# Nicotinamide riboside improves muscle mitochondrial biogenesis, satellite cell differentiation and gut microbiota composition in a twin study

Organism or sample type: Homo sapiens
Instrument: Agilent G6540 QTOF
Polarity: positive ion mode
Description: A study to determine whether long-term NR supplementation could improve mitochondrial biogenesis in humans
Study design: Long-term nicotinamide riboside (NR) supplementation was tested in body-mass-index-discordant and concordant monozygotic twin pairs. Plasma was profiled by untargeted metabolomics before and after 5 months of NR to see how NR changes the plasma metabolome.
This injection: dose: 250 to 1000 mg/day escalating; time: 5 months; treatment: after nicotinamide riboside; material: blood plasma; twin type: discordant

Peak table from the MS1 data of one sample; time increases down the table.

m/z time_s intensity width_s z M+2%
614.484 375 8.2e2 51 - -
436.340 375 7.7e2 13 - -
251.186 375 4.6e2 10 - -
206.102 375 4.5e2 3 - -
162.076 376 9.7e2 4 - -
122.053 376 9.0e2 6 - -
149.024 376 5.4e2 6 - -
239.148 376 7.4e2 17 - -
425.367 376 5.2e2 4 - -
168.122 377 7.1e2 9 - -
557.444 377 3.8e2 4 - -
210.161 378 5.4e2 8 - -
150.112 378 4.8e2 18 - -
347.064 378 2.2e3 4 - -
159.150 378 1.7e3 3 - -
514.106 378 1.3e3 3 - -
359.092 378 1.3e3 4 - -
264.118 378 1.2e3 2 - -
537.099 378 1.0e3 3 - -
416.147 378 7.6e2 5 - -
682.158 378 6.6e2 2 - -
600.468 378 6.1e2 29 - -
495.135 378 5.8e2 2 - -
226.160 378 5.5e2 4 - -
102.055 378 5.5e2 3 - -
171.076 378 4.8e2 10 - -
477.161 379 2.2e3 4 1 -
492.127 379 1.8e3 2 - -
152.032 379 1.7e3 4 - -
369.047 379 1.4e3 4 - -
331.093 379 1.3e3 4 - -
510.112 379 1.2e3 2 - -
493.130 379 1.0e3 2 - -
809.523 379 9.9e2 4 1 -
499.144 379 9.9e2 3 - -
337.110 379 9.1e2 3 - -
540.234 379 8.6e2 3 - -
578.099 379 6.6e2 2 - -
643.270 379 5.9e2 3 - -
312.362 379 4.2e2 37 - -
